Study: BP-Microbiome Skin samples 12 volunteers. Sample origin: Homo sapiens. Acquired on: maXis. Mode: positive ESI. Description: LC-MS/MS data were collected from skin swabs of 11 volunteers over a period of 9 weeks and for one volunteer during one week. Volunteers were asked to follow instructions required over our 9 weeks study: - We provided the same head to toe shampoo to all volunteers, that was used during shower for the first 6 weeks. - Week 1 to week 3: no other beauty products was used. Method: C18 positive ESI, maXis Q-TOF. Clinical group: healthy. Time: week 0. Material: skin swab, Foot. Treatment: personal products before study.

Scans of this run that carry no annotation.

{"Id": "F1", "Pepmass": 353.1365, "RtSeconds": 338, "peaks": [[81.0755, 1545], [126.0182, 1573], [135.0771, 1573], [164.1303, 2331], [277.1490, 1152], [299.0535, 1208], [315.2031, 1545], [331.2236, 1601], [331.8715, 1039], [337.1397, 1011], [338.2356, 1236], [345.1585, 871], [351.2681, 1208], [353.1368, 9999]]}

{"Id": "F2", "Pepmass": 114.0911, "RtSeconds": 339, "peaks": [[111.0194, 2080], [114.0907, 9999]]}

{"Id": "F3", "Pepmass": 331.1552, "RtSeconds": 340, "peaks": [[93.0682, 2583], [145.1012, 3005], [148.9863, 9999], [149.0136, 2347], [166.9992, 5776], [246.1518, 2159], [262.9658, 2159], [271.9678, 2722], [285.3064, 3051], [288.1541, 2629], [291.9221, 2676], [314.1876, 2910], [329.0998, 2159], [331.1525, 4084]]}

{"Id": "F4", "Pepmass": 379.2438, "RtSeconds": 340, "peaks": [[108.8953, 4353], [173.0840, 4353], [216.0154, 3674], [231.0492, 3877], [249.8302, 2041], [275.1999, 1972], [279.1715, 3877], [309.2564, 3606], [343.2814, 3945], [350.6798, 5712], [359.4411, 2856], [360.1990, 3808], [377.2300, 2448], [379.2471, 9999]]}

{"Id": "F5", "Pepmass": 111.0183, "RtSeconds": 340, "peaks": [[83.0492, 3220], [87.0028, 9066], [88.0213, 9999], [91.0275, 7963], [96.0046, 4914], [97.0117, 4831], [97.0274, 4831], [99.0113, 5507], [100.0405, 5253], [106.0145, 4746]]}

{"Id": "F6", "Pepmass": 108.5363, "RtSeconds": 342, "peaks": [[89.9666, 4963], [96.0099, 6620], [98.5109, 9999]]}

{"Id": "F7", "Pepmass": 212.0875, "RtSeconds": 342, "peaks": [[97.9913, 9153], [99.0469, 9717], [111.1137, 7185], [128.0909, 7185], [130.0873, 5070], [149.0525, 9999], [170.0973, 5775], [190.9623, 5916], [193.0723, 5916], [195.1134, 6621]]}

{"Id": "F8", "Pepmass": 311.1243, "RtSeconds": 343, "peaks": [[117.0886, 1941], [142.9392, 2856], [179.0584, 1941], [190.1801, 3003], [211.2013, 1648], [249.1081, 2051], [249.1802, 2417], [249.8711, 1941], [254.2770, 1575], [270.1285, 1501], [287.1225, 1465], [292.0819, 1904], [309.1237, 2160], [311.1258, 9999]]}

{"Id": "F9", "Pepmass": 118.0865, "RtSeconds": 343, "peaks": [[97.0274, 1171], [112.9802, 1268], [118.0844, 9999]]}

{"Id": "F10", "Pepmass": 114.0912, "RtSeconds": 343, "peaks": [[96.0255, 1489], [114.0906, 9999]]}

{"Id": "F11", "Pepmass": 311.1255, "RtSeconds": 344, "peaks": [[86.0431, 1869], [99.0825, 1869], [139.0756, 1463], [142.9366, 5483], [231.0885, 1776], [253.2098, 2055], [268.2563, 1463], [273.8890, 1620], [275.2197, 2617], [283.1547, 1589], [301.1026, 1714], [301.9690, 1744], [309.2284, 2304], [311.1235, 9999]]}

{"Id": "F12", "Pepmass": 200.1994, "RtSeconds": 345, "peaks": [[95.0869, 2810], [107.0507, 2651], [117.9355, 1968], [118.0715, 1647], [128.9495, 1566], [129.1369, 1647], [135.9413, 2129], [146.9581, 2248], [158.9640, 2289], [159.9727, 1968], [173.0814, 1445], [176.9746, 2169], [177.9774, 2129], [200.1989, 9999]]}

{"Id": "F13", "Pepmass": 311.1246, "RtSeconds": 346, "peaks": [[85.0648, 3352], [117.0885, 4917], [142.9326, 3073], [145.1011, 2905], [151.1420, 2235], [179.0875, 4245], [191.1736, 2458], [233.0749, 3239], [255.1143, 2346], [264.0919, 4023], [267.1730, 2961], [271.3418, 3911], [293.2038, 2235], [311.1236, 9999]]}

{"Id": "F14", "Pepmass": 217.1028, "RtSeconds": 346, "peaks": [[144.1019, 3144], [153.9532, 3872], [154.0692, 4758], [156.1140, 3466], [172.0889, 3872], [175.1246, 4677], [176.1468, 2419], [192.9672, 4194], [195.1132, 4919], [195.9944, 3386], [198.1096, 5000], [199.9410, 2903], [207.2274, 2822], [217.1050, 9999]]}

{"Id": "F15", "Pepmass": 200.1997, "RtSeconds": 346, "peaks": [[114.0624, 4384], [114.9835, 4245], [115.1136, 4177], [117.9339, 4108], [121.0996, 3152], [125.0937, 3012], [135.9495, 3357], [140.0760, 2944], [158.9600, 9999], [163.0471, 3220], [175.9885, 4863], [176.9707, 3425], [177.9742, 3562], [200.2005, 7055]]}

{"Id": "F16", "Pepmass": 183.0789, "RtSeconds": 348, "peaks": [[77.0719, 2500], [97.9698, 3430], [105.0300, 2673], [106.0370, 4419], [113.9648, 2500], [118.9609, 2732], [126.0538, 3371], [141.9576, 3198], [143.9635, 2966], [156.1364, 3488], [157.1391, 2966], [159.9674, 3371], [167.1081, 2849], [183.0798, 9999]]}

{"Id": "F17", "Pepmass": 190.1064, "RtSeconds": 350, "peaks": [[88.0853, 2856], [120.9662, 3712], [130.0862, 9999], [131.0892, 3808], [147.0761, 5141], [148.0977, 5428], [148.9432, 2761], [150.1343, 2856], [153.9705, 2094], [154.9637, 5808], [168.0758, 5331], [168.9480, 3618], [190.1049, 9143]]}

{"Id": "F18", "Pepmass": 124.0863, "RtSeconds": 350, "peaks": [[100.0305, 3608], [105.0486, 3227], [105.9347, 3291], [112.0060, 4809], [124.0849, 9999]]}

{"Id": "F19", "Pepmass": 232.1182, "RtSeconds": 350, "peaks": [[130.0897, 3513], [146.1206, 2837], [148.0711, 3176], [149.0839, 3444], [165.9204, 5405], [170.1724, 3647], [172.0997, 9999], [174.9852, 2433], [177.9640, 2702], [191.1022, 3513], [201.9220, 2027], [203.0195, 3784]]}

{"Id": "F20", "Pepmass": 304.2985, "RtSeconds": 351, "peaks": [[94.0430, 2700], [113.0900, 3986], [113.9690, 3742], [171.1124, 3130], [202.0633, 2822], [206.1044, 3496], [212.2333, 5092], [213.2375, 3435], [215.1922, 2883], [263.1431, 3313], [277.8875, 2700], [286.2775, 2822], [287.8842, 3191], [304.3029, 9999]]}

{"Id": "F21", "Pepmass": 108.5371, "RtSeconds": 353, "peaks": [[97.5156, 2815], [98.0208, 2251], [98.5116, 9999], [105.0099, 2077]]}

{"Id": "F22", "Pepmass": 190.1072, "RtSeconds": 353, "peaks": [[87.0460, 5322], [105.0894, 2751], [125.8397, 3393], [130.0988, 7245], [131.0938, 7338], [167.9539, 7157], [168.9403, 3486], [171.1827, 3579], [172.0838, 6054], [187.0731, 550], [190.1036, 9999]]}

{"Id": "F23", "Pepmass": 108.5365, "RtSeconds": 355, "peaks": [[87.0023, 9999], [96.0115, 5224], [98.0160, 5522]]}

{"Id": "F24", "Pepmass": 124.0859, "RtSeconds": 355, "peaks": [[91.0217, 4707], [93.0221, 5883], [101.0092, 4033], [109.0385, 1597], [111.9955, 5209], [124.0837, 9999]]}

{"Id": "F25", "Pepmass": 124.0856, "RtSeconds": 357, "peaks": [[88.0274, 3257], [105.9326, 2156], [108.9160, 550], [111.0361, 2844], [124.0868, 9999]]}

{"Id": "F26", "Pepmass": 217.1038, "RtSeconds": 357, "peaks": [[82.9477, 4492], [111.1115, 3188], [135.0863, 4782], [136.0863, 1957], [158.0774, 7533], [162.0612, 2610], [171.0552, 3696], [174.9510, 2391], [176.9770, 4782], [194.9716, 2029], [199.1238, 2102], [207.9893, 724], [217.1063, 9999]]}

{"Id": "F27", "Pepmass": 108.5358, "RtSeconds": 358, "peaks": [[86.0044, 9115], [87.0010, 6201], [97.0274, 9745], [98.0108, 8100], [106.0330, 9999]]}

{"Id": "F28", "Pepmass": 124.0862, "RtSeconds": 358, "peaks": [[79.0160, 6596], [84.0504, 1855], [88.9513, 5156], [107.0672, 4123], [109.0364, 7524], [111.8420, 1855], [115.0860, 4536], [124.0842, 9999]]}

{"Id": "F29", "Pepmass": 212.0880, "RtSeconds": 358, "peaks": [[97.0980, 5175], [130.0852, 9999], [151.9742, 5966], [152.9708, 4035], [163.8428, 526], [177.0795, 3071], [178.0676, 3071], [193.0115, 3071], [194.0486, 3420], [212.0894, 5000]]}

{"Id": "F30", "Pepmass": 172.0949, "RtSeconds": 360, "peaks": [[107.0816, 9014], [126.0540, 9999], [130.9657, 9183], [138.0297, 6886], [149.0234, 9346], [149.9445, 8197], [154.9688, 9014], [172.0917, 6227]]}

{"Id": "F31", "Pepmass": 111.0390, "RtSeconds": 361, "peaks": [[79.0178, 4140], [87.0043, 6718], [88.0221, 9999], [97.0279, 4531], [99.0138, 5156], [99.0489, 2265], [100.0084, 3750], [106.0227, 5078], [109.0190, 5546], [109.1029, 1328]]}

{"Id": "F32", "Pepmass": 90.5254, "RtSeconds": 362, "peaks": [[79.0175, 9999], [88.0217, 8559], [89.0244, 4143], [90.5293, 4594]]}

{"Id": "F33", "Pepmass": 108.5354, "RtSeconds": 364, "peaks": [[90.9497, 2593], [91.4490, 1428], [98.5118, 9999]]}

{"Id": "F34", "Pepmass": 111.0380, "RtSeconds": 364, "peaks": [[79.0725, 7709], [87.0009, 7592], [88.0218, 5180], [90.0061, 1566], [96.0079, 7226], [99.0123, 9999], [100.0107, 6503], [100.0306, 7709], [107.0322, 9398], [109.0405, 7226]]}

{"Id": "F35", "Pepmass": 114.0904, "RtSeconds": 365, "peaks": [[99.1260, 432], [114.0904, 9999]]}

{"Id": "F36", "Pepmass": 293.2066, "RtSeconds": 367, "peaks": [[185.1342, 1284], [193.0005, 1115], [221.9102, 2534], [236.1714, 1824], [245.0989, 608], [255.1368, 1756], [270.9721, 507], [273.1329, 2398], [274.1951, 1250], [275.8864, 1621], [277.2153, 1689], [289.0728, 845], [291.1178, 1149], [293.2050, 9999]]}

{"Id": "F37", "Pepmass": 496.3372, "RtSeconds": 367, "peaks": [[95.0831, 5620], [99.0766, 6293], [119.0846, 7753], [159.1115, 6967], [171.0787, 6293], [184.0739, 9999], [223.1587, 8427], [315.1821, 6518], [321.2388, 5956], [374.7824, 7529], [377.0564, 6181], [397.1940, 6518], [419.1690, 7753], [496.3315, 9213]]}

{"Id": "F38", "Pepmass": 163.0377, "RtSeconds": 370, "peaks": [[83.0619, 2534], [84.9678, 2761], [107.0466, 4209], [117.0520, 2307], [117.9722, 2942], [135.0403, 2262], [141.9623, 1357], [143.9946, 2761], [144.1115, 498], [163.0383, 9999]]}

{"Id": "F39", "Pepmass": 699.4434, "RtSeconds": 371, "peaks": [[95.0540, 2546], [199.0932, 2097], [353.2683, 1910], [357.6909, 2697], [443.0110, 2135], [469.2547, 2059], [482.2930, 1985], [483.2757, 2173], [553.3206, 1835], [634.3520, 1985], [647.5073, 1872], [664.4820, 1910], [697.4619, 1910], [699.4429, 9999]]}

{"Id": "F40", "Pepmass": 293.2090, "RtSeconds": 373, "peaks": [[107.0734, 8847], [117.0542, 8356], [158.9210, 9671], [179.1382, 6226], [244.9495, 9999], [247.1885, 7864], [253.1783, 7373], [261.0963, 6554], [273.0475, 1802], [275.1703, 6390], [283.7874, 4424], [287.0989, 2294]]}

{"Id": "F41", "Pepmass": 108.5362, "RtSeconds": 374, "peaks": [[88.0200, 3069], [89.4318, 1999], [89.5052, 3069], [95.0287, 2697], [98.5094, 9999]]}

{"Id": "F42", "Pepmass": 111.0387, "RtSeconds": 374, "peaks": [[77.9979, 7045], [86.0228, 5903], [87.0039, 9999], [88.0241, 8285], [89.0008, 6572], [90.0061, 6284], [96.0138, 5620], [97.0287, 6093], [98.0109, 5141], [99.0092, 4094], [100.0111, 6093], [100.0306, 6093], [102.0347, 5048], [109.0384, 7616]]}

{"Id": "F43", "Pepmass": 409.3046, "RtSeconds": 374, "peaks": [[85.0429, 2661], [96.0527, 2512], [129.0642, 9999], [130.0482, 2463], [140.0713, 2413], [148.0808, 2759], [175.1010, 2956], [179.0823, 2710], [189.1643, 2710], [273.1262, 3498], [312.1225, 2463], [336.8295, 2463], [391.2822, 4336], [409.3017, 3447]]}

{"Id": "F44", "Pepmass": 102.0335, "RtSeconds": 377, "peaks": [[79.0156, 4782], [84.9596, 7392], [86.0579, 7392], [88.0227, 9999], [91.0294, 9564], [100.0286, 6957]]}

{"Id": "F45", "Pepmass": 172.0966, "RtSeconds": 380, "peaks": [[87.0435, 7524], [98.9815, 3715], [112.9546, 5219], [128.9629, 3982], [129.0238, 4069], [129.0600, 3982], [130.9656, 3452], [148.9527, 4336], [148.9764, 4336], [150.9781, 3274], [153.9309, 1681], [172.0947, 9999]]}

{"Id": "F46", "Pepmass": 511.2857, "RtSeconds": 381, "peaks": [[97.0254, 1777], [171.1019, 2317], [233.0749, 1650], [239.1316, 1841], [272.0692, 1872], [280.1486, 1777], [323.8661, 1841], [365.1206, 1714], [365.1473, 1904], [371.1617, 2444], [501.7102, 2317], [509.1872, 1587], [509.2455, 1714], [511.2871, 9999]]}

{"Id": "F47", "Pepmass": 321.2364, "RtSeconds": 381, "peaks": [[211.0768, 8960], [222.9031, 5075], [258.9675, 6118], [266.1796, 8360], [299.1255, 3732], [303.2898, 8809], [319.2108, 9999], [321.2401, 6864]]}

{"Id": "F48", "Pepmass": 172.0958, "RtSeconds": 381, "peaks": [[87.0454, 7709], [87.1029, 1949], [89.9387, 5590], [112.0775, 4492], [119.0888, 4831], [130.9617, 4321], [131.0573, 1610], [131.9623, 3305], [148.9797, 9999], [149.9346, 4067]]}

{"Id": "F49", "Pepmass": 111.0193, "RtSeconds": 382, "peaks": [[88.0237, 9999], [92.9378, 6293], [99.0132, 9135], [100.0186, 9750]]}

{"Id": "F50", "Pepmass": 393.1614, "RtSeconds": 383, "peaks": [[107.0836, 3117], [109.1007, 3064], [164.9539, 3010], [172.0942, 2849], [177.0900, 3010], [182.9658, 3547], [202.1028, 2956], [267.1690, 3278], [285.1686, 7363], [303.1871, 9999], [308.1351, 3440], [314.2086, 2795], [375.1387, 2795], [393.1632, 8227]]}

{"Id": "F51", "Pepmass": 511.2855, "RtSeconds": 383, "peaks": [[171.1020, 3564], [202.9289, 2607], [211.1318, 3403], [240.1353, 3298], [345.1622, 2766], [359.1888, 2607], [366.1333, 3457], [367.2924, 2925], [381.1590, 4841], [435.2665, 2658], [491.3762, 2658], [509.2817, 3137], [509.3500, 2658], [511.2881, 9999]]}

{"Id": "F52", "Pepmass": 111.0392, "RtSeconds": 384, "peaks": [[87.0028, 9999], [88.0051, 6999], [88.0210, 7853], [97.0264, 8571], [101.0072, 2572], [109.0136, 8571]]}

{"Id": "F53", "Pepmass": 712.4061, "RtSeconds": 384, "peaks": [[148.9838, 8061], [149.0962, 2685], [205.1182, 3183], [228.1335, 3332], [354.2290, 2588], [359.1860, 9999], [360.1889, 3730], [361.2449, 2837], [371.1353, 2986], [381.2252, 2737], [391.1594, 3383], [426.2847, 3134], [519.3624, 3432], [709.4097, 4428]]}

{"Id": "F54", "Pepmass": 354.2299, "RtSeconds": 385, "peaks": [[83.0836, 4509], [109.1019, 5493], [144.0352, 5576], [167.1417, 4836], [170.1388, 4099], [182.9901, 3115], [211.2011, 9999], [228.2327, 3278], [229.2149, 4836], [230.2160, 3195], [247.2323, 3935], [295.1749, 4343], [321.2389, 3361], [339.2493, 3278]]}

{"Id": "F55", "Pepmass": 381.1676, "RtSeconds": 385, "peaks": [[99.0766, 812], [109.0987, 829], [153.9608, 864], [182.0421, 795], [187.1521, 950], [201.0418, 1036], [237.1842, 933], [259.0830, 864], [322.2515, 1019], [342.1701, 1191], [359.2566, 915], [367.6928, 1105], [379.2432, 933], [381.1695, 9999]]}

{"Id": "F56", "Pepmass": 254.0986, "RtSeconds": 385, "peaks": [[107.0837, 2284], [112.0755, 2243], [122.9641, 2008], [142.0168, 2993], [172.0950, 9999], [173.0945, 2165], [195.1079, 2243], [202.1086, 2243], [208.2161, 2717], [213.0079, 2165], [231.9415, 2558], [236.9363, 2636], [251.7348, 2597], [254.1005, 4094]]}

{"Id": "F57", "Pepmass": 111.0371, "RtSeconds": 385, "peaks": [[79.0175, 7948], [86.9991, 3462], [89.0282, 7050], [90.0062, 8334], [90.0364, 9228], [97.0098, 6664], [97.0235, 1538], [99.0116, 7309], [106.0041, 9999]]}

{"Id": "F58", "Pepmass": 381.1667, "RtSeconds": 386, "peaks": [[107.0878, 1344], [141.0897, 1161], [175.1222, 1080], [176.1470, 1242], [231.1974, 876], [280.2223, 815], [287.8406, 713], [307.0616, 693], [316.1288, 652], [341.2442, 1304], [361.3585, 1120], [377.0682, 1080], [379.1826, 672], [381.1690, 9999]]}

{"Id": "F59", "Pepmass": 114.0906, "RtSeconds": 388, "peaks": [[90.9991, 2153], [114.0918, 9999]]}

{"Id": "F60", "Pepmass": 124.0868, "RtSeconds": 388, "peaks": [[107.0672, 1643], [124.0871, 9999]]}

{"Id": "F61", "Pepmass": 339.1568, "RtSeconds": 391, "peaks": [[142.9392, 4326], [147.1124, 1903], [170.1491, 2180], [186.0766, 1937], [211.1695, 2110], [264.0986, 1661], [282.1656, 1765], [284.1425, 1972], [291.1958, 1799], [301.1356, 2180], [311.1682, 1972], [336.2754, 1661], [337.2202, 1903], [339.1605, 9999]]}

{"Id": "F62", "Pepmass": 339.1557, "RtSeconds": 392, "peaks": [[142.9384, 9999], [164.8545, 2800], [172.1021, 2649], [211.2042, 1949], [281.2447, 3000], [295.2159, 1999], [296.1046, 3149], [301.1481, 4650], [324.1027, 2199], [324.8009, 2149], [327.6805, 2649], [337.2421, 2849], [337.2786, 2300], [339.1574, 9550]]}

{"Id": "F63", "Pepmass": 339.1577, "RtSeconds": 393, "peaks": [[142.9389, 5273], [149.0961, 2293], [165.1634, 2477], [167.1415, 2431], [184.8691, 1789], [189.0058, 2064], [195.0688, 1835], [237.0493, 2110], [253.1401, 2661], [265.1785, 2156], [296.2994, 1835], [299.1670, 1835], [315.8811, 2614], [339.1578, 9999]]}

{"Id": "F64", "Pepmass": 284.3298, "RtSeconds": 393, "peaks": [[103.0755, 1703], [125.1004, 2827], [171.0526, 1557], [171.1332, 1413], [181.1499, 1703], [184.8853, 1811], [208.0180, 1957], [209.1808, 1848], [215.1980, 1594], [226.2068, 1594], [264.9940, 1739], [265.2173, 3044], [265.2563, 2282], [284.3277, 9999]]}

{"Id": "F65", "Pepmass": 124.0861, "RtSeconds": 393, "peaks": [[91.0274, 1498], [100.0361, 2793], [109.0384, 2106], [124.0849, 9999]]}

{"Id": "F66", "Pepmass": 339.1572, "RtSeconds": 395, "peaks": [[82.0269, 2210], [142.9333, 2106], [163.0776, 2175], [185.1124, 1053], [198.1908, 1894], [244.1317, 2140], [254.2388, 2070], [292.0578, 1193], [307.2389, 2737], [307.8804, 2561], [323.1725, 1193], [337.1018, 1158], [337.2324, 1999], [339.1554, 9999]]}

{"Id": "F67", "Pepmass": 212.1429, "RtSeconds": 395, "peaks": [[108.0898, 1389], [119.0845, 1979], [129.0465, 1805], [130.0852, 2048], [130.9299, 798], [151.0662, 2291], [169.9857, 1319], [170.0926, 1562], [172.0706, 1805], [175.0402, 1771], [182.0929, 1180], [195.1195, 2986], [212.1409, 9999]]}

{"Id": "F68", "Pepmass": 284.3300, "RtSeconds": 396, "peaks": [[99.1121, 1345], [103.0726, 1324], [107.0877, 1160], [109.1049, 1097], [111.1179, 1118], [135.1234, 1511], [163.0777, 1118], [199.1239, 994], [241.2548, 1490], [247.2290, 1014], [263.1463, 1200], [265.2548, 1035], [272.6993, 1139], [284.3304, 9999]]}

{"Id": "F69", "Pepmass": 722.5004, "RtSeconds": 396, "peaks": [[121.0624, 2641], [133.0860, 4023], [162.9787, 2683], [175.0931, 2519], [221.1349, 3779], [247.2008, 2519], [248.2239, 2641], [258.2484, 2439], [291.2273, 4065], [383.8300, 2683], [485.3533, 2317], [489.2501, 3210], [491.2837, 2357], [722.5038, 9999]]}

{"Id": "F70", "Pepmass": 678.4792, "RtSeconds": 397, "peaks": [[89.0450, 1373], [133.0861, 1487], [167.1000, 1373], [179.1009, 1554], [184.0726, 1329], [209.1176, 1418], [211.1290, 1351], [235.1144, 1418], [291.2287, 1396], [295.1577, 1824], [371.1657, 1442], [562.3912, 1373], [597.2784, 1487], [678.4782, 9999]]}

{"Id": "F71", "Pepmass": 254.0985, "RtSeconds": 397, "peaks": [[85.0979, 3064], [107.0836, 2553], [135.9635, 2042], [139.1084, 2256], [153.0666, 2468], [153.1650, 2893], [172.0982, 8383], [175.0957, 2553], [186.1416, 2170], [215.1455, 1149], [230.9101, 1319], [234.8508, 1489], [235.1372, 2724], [254.1015, 9999]]}

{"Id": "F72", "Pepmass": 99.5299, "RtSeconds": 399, "peaks": [[88.0200, 8998], [97.0097, 9999]]}

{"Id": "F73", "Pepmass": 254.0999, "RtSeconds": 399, "peaks": [[87.0398, 3838], [130.0965, 2558], [153.1305, 3430], [172.0968, 9999], [173.9375, 1976], [177.1138, 3371], [186.1172, 2617], [195.0938, 3257], [225.2187, 3313], [226.2187, 2093], [235.1402, 3081], [237.0921, 3198], [246.1486, 3838], [254.0972, 7035]]}

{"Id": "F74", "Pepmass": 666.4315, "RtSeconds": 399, "peaks": [[111.0780, 1893], [177.1561, 1827], [184.0732, 9999], [221.0905, 2491], [229.1403, 2225], [245.1391, 1960], [313.2156, 2259], [358.1455, 2026], [395.1796, 1893], [507.1842, 2491], [568.8776, 1860], [601.7220, 2890], [607.7397, 2225], [666.4249, 5048]]}

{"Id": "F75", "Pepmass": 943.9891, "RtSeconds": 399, "peaks": [[135.0771, 4553], [163.1131, 4877], [292.1088, 5283], [319.2606, 4633], [357.2169, 4877], [383.7364, 4553], [407.1319, 6503], [429.2611, 5039], [484.2895, 5205], [652.7627, 4714], [665.1833, 5039], [820.3585, 4633], [896.5169, 4472], [943.9875, 9999]]}

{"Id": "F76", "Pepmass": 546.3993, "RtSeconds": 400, "peaks": [[89.0600, 7568], [121.0660, 8241], [133.0851, 9120], [188.1103, 5000], [197.1092, 5000], [263.1623, 4189], [291.2304, 5136], [292.2685, 4189], [451.3463, 4257], [485.3487, 4257], [529.3676, 6147], [530.3680, 7231], [543.8541, 4323], [546.4067, 9999]]}

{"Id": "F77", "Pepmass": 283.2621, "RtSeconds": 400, "peaks": [[89.0656, 6420], [112.1196, 5039], [115.0776, 5039], [117.0906, 5527], [125.0922, 9672], [125.1293, 5932], [127.1498, 5205], [129.1037, 5527], [135.1128, 9999], [136.1211, 5366], [139.1116, 6342], [163.1546, 6420], [195.1799, 6586], [247.2338, 5366]]}

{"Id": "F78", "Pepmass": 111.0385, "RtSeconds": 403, "peaks": [[91.0274, 9711], [102.0367, 9999], [109.0343, 7997]]}

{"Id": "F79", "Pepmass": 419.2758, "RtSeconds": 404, "peaks": [[90.9724, 1582], [126.0985, 2088], [144.0017, 1582], [167.1801, 1772], [221.0847, 1836], [255.1017, 1456], [292.1870, 1709], [312.2841, 1804], [339.2308, 1867], [412.6660, 1804], [416.3733, 1709], [417.3657, 3227], [417.7292, 1645], [419.2735, 9999]]}

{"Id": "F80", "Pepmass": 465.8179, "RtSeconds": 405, "peaks": [[149.1350, 6161], [210.1132, 5678], [232.1359, 5439], [254.1439, 5678], [264.1599, 5200], [320.1779, 5278], [325.2130, 5517], [362.2198, 5600], [373.2095, 6161], [374.2349, 9359], [457.3211, 5917], [463.3029, 9999], [464.2997, 8637], [465.8158, 6161]]}

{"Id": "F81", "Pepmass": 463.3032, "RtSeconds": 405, "peaks": [[102.0669, 5537], [210.1222, 5454], [240.1200, 5122], [254.1502, 5039], [272.2072, 5039], [316.2206, 7026], [318.3877, 7026], [321.2780, 5786], [342.6924, 5869], [371.2425, 5288], [410.8187, 6362], [431.2778, 5703], [454.8361, 7436], [463.2966, 9999]]}

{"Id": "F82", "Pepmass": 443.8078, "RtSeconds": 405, "peaks": [[87.0417, 4787], [134.0856, 3427], [165.0919, 3427], [191.1573, 3427], [200.1295, 3942], [254.1122, 3942], [254.1502, 3332], [294.7072, 3286], [336.1660, 3193], [342.2767, 3381], [351.1974, 9999], [351.7006, 3474], [437.2514, 3427], [441.3763, 3239]]}

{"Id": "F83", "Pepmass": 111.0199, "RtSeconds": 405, "peaks": [[88.0219, 8935], [96.0138, 8134], [97.0272, 8666], [97.9342, 7333], [99.0113, 9999], [100.0346, 7597], [107.1433, 1600]]}

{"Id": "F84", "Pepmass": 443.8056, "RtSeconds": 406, "peaks": [[85.1016, 6469], [100.1161, 6567], [133.0838, 8920], [151.0932, 7548], [254.1438, 5883], [256.1697, 6176], [340.7089, 6567], [341.2202, 7548], [347.1707, 6664], [413.2679, 6078], [419.0956, 7353], [435.2878, 6176], [435.7768, 6274], [435.8142, 9999]]}

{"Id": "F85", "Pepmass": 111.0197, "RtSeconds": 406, "peaks": [[87.0052, 9760], [88.0219, 9999], [91.0294, 9164], [97.0313, 6664], [97.9893, 4880], [109.0198, 8930], [109.0343, 6308]]}

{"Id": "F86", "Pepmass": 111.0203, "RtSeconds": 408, "peaks": [[92.0011, 8064], [99.0113, 9999], [109.0174, 8870]]}

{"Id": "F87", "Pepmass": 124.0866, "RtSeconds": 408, "peaks": [[123.0412, 2146], [123.0897, 3278], [123.1316, 972], [123.9447, 2389], [124.0384, 4858], [124.0852, 9999], [124.1064, 486]]}

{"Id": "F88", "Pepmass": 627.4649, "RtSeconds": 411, "peaks": [[97.0998, 5039], [117.0928, 5039], [123.0897, 5600], [133.0843, 9999], [134.0878, 5917], [221.1344, 4880], [239.1381, 4960], [257.2397, 6000], [297.2326, 4641], [353.2267, 4960], [357.3334, 5278], [421.2917, 5122], [539.3159, 4880], [627.4743, 8319]]}

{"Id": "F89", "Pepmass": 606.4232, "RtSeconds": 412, "peaks": [[185.0231, 1640], [187.1111, 1100], [290.0028, 1260], [391.3282, 1160], [393.2457, 1921], [415.2909, 1200], [481.6989, 1140], [509.1336, 1180], [542.8488, 1200], [557.7899, 1260], [574.4338, 1240], [603.4349, 1100], [604.8959, 1220], [606.4225, 9999]]}

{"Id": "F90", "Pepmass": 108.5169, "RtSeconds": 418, "peaks": [[86.5084, 9364], [87.0010, 9999], [99.5124, 3650], [108.5140, 9521]]}

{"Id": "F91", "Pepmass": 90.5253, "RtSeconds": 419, "peaks": [[79.0161, 1473], [80.0656, 1473], [88.0241, 9999]]}
